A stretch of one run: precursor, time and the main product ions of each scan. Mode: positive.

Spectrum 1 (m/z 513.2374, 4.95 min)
225.1095:19 224.1066:100 196.1113:3 184.0840:3 183.0808:20 182.0958:7

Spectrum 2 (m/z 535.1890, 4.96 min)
447.2419:4 264.0540:4 263.0558:15 262.0530:100 244.0442:2 197.1148:2 196.1113:19 182.0974:5 180.0804:4

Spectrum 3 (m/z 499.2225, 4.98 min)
497.2428:2 211.1317:18 211.0934:7 210.1275:100 210.0914:50 197.1145:6 196.1124:32 183.0810:3 182.0960:4

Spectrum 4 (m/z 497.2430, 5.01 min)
211.1310:12 210.1275:100 197.1144:3 196.1120:21

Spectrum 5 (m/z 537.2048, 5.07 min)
517.3196:2 516.3262:2 265.0621:3 264.0512:6 263.0580:18 262.0528:98 183.0995:20 182.0960:100 180.0785:2

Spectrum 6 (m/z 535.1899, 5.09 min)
264.0507:2 263.0568:4 262.0526:42 183.1005:16 182.0964:100

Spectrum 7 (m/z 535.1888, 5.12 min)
264.0501:2 263.0562:8 262.0525:53 183.1000:14 182.0963:100

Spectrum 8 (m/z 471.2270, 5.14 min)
275.1463:5 274.1426:25 256.1337:2 199.0946:12 198.0911:100 196.1150:2 195.0986:2 194.0963:4 182.0950:10 170.0952:6 164.0707:5 146.0604:6

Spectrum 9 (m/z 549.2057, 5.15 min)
278.0704:4 277.0737:13 276.0687:100 212.1057:5 196.1086:9 195.1039:50 194.0962:31 182.0992:4

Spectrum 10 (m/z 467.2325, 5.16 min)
467.2325:8 465.2781:4 446.2291:4 431.2289:3 427.2151:3 377.3030:3 372.2601:3 353.2426:5 339.1484:4 274.2002:3 274.1417:9 223.0690:3 198.1293:3 198.0915:20 196.1125:4 195.0991:19 194.0960:100 191.1158:3 189.1588:3 185.1351:6 182.0968:12 179.0849:3 175.1588:3 165.0705:5 158.0628:4 145.1060:4 128.0692:2 123.0816:2

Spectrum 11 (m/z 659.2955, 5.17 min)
659.2938:8 641.2934:3 623.2665:2 484.2640:9 483.2646:30 306.1461:3 211.1311:13 210.1276:100 196.1107:5

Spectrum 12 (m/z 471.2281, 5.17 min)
430.2628:3 427.3055:3 276.1425:5 275.1430:3 274.1414:15 247.1704:3 237.0938:3 210.1303:3 209.1293:3 207.1261:3 199.0919:4 198.0909:100 197.0887:3 196.1152:6 195.0943:5 194.0976:7 185.1312:3 183.0990:3 182.0953:36 182.0679:3 180.0807:4 171.1113:3 170.0964:6 164.0720:8 161.1266:3 159.1125:4 111.0789:3 93.0726:3

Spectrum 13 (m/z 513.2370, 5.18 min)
226.1109:2 225.1094:12 224.1063:100 210.1283:2 196.1108:3 184.0842:3 183.0806:34 182.0950:4

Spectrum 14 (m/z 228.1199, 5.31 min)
199.0693:3 198.0673:15 183.0999:22 182.0962:100 181.0887:4 180.0809:13 174.0553:6 167.0733:6 166.0751:8 165.0698:31 163.0595:4 162.0523:3 147.0426:4 146.0620:2 129.0341:3 117.0604:2 103.0534:3

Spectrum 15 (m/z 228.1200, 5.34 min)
199.0771:3 198.0678:15 184.1019:2 183.1012:17 182.0973:100 181.0902:2 180.0820:15 175.0597:2 174.0541:9 170.0968:4 169.0659:2 168.0748:3 167.0710:6 166.0741:10 165.0702:37 163.0627:3 162.0549:2 158.0603:7 156.0453:3 147.0489:3 146.0619:3 129.0317:6 128.0501:3 115.0547:2 103.0541:4 101.0357:2

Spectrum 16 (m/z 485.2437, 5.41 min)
274.1433:10 256.1341:2 213.1101:14 212.1069:100 197.0839:8 184.1120:3 164.0716:2 146.0604:7

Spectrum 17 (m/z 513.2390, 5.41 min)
256.1320:4 225.1112:13 224.1073:100 210.1280:5 183.0829:5 182.0971:24

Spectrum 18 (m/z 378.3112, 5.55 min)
378.3114:34 339.1558:2 335.3232:5 334.3195:21 333.3047:10 332.3044:36 318.2982:3 317.1348:3 312.0713:2 307.2983:3 306.2986:16 305.2949:100 303.2794:3 254.1306:2 252.2664:3 247.9387:2 242.1333:2 240.2727:6 217.0594:2 195.0531:3 194.0519:3 165.1599:2 133.0359:2 131.9730:2 119.0591:2 109.0724:2 96.0697:4 95.0624:9

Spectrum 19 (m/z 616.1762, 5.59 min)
616.1756:100 614.1815:6 559.1631:2 558.1674:10 557.1613:25 556.1694:2 555.2126:1 555.1708:2 543.1360:1 537.2741:1 528.3608:1 499.1542:1 498.1393:1 462.2697:1 425.3042:2 337.2501:1 329.1686:1 251.1182:1 237.0297:1 228.1202:1 226.1082:1 217.1943:1 210.1260:3 187.1511:1 183.1141:1 182.0966:2 176.1508:1 133.0875:1

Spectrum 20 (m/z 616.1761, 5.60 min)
616.1763:100 614.1827:7 594.2918:2 559.1771:3 558.1633:12 557.1617:31 556.1683:2 555.1653:3 543.1547:2 503.2587:1 498.1543:4 483.2604:1 462.2634:5 444.2341:1 422.2125:1 375.1970:2 369.0292:1 319.2526:2 210.1285:2 199.1479:2 196.1146:2 182.0972:2 171.0878:1 164.9901:1 137.0648:1 131.0909:1 95.0877:2 88.0424:1

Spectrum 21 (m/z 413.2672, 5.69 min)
413.2632:100 411.2492:60 395.3625:10 393.3622:8 379.3373:9 378.3293:7 320.1609:7 311.0201:7 271.1038:7 235.0759:7 234.1113:7 231.0392:7 221.0895:7 210.1261:9 196.0890:8 192.1157:9 189.1749:7 189.0611:8 187.1463:9 183.0995:9 174.9925:12 158.1084:9 156.0745:8 149.1484:7 119.0843:12 111.1214:9 109.1070:10 107.0870:7

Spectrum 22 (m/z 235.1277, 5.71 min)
197.1169:8 196.1107:35 183.0993:17 182.0963:100 181.0883:7 180.0803:8 170.0937:2 169.0874:3 165.0696:5 164.0688:2 163.0609:6 154.0773:3 118.0645:2

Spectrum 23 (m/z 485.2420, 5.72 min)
211.0946:18 210.0910:100 196.1120:9 183.0815:7 182.0959:11

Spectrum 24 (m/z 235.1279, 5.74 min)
197.1147:7 196.1119:34 183.0998:17 182.0964:100 181.0874:4 180.0785:7 174.0528:2 170.0969:2 165.0728:4 163.0620:2 162.0550:3 158.0595:2 147.0463:2 146.0595:3

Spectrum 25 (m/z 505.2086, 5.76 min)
505.2077:100 490.4335:6 391.1312:4 304.0001:4 290.1798:4 261.1930:4 251.1931:4 212.1022:4 211.0961:4 210.1406:3 210.0910:20 209.0956:4 205.1218:7 201.1579:4 201.0892:4 196.1136:10 191.1788:5 191.1497:4 187.1451:8 185.1427:4 175.0715:4 164.0721:5 163.1507:4 146.1062:4 135.0663:4 120.0978:5 119.0511:4 95.0827:4

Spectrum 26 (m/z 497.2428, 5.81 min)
225.1103:13 224.1068:100 183.0814:10 182.0963:35

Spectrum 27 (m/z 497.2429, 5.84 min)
225.1098:14 224.1068:100 210.1269:3 183.0819:10 182.0964:33

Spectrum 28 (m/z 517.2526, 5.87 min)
211.1293:6 210.1273:12 197.1153:11 196.1123:100 182.0954:3 159.1217:2

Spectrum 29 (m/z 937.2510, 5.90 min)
935.4922:4 934.4885:4 913.4924:5 632.3076:6 615.2903:4 579.2805:5 486.2326:6 485.2393:14 468.2097:7 440.2068:4 414.1952:11 372.1567:7 369.1856:5 365.1842:4 343.1632:7 316.1460:11 300.1575:6 299.1678:5 298.1407:9 237.1214:4 228.1355:5 209.0926:16 188.1109:9 187.1078:100 181.0953:9 136.0762:8 129.1020:4 120.0801:5

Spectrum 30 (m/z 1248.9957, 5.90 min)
1248.9945:4 1187.9611:5 1187.2960:4 1186.9602:7 1144.2692:4 1120.5909:3 1106.9232:4 1106.5911:5 1007.5096:3 692.3682:5 649.3209:5 632.3050:7 486.2510:4 485.2370:10 468.2219:3 457.2375:6 414.1994:8 317.1543:4 316.1481:17 300.1575:5 299.1687:3 298.1370:11 228.1314:4 209.0917:14 188.1106:8 187.1080:100 181.0971:4 136.0791:5

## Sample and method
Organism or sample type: Mus musculus
Mass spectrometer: impact
Run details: method: C18 RP-UHPLC, Bruker Maxis Impact, positive ESI; extract: methanol-water (1:1); health: healthy; material: caecum tissue
Title: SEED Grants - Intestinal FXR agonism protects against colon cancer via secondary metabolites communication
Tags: SEED Grants, Mouse, GNPS, Metabolomics
Accession: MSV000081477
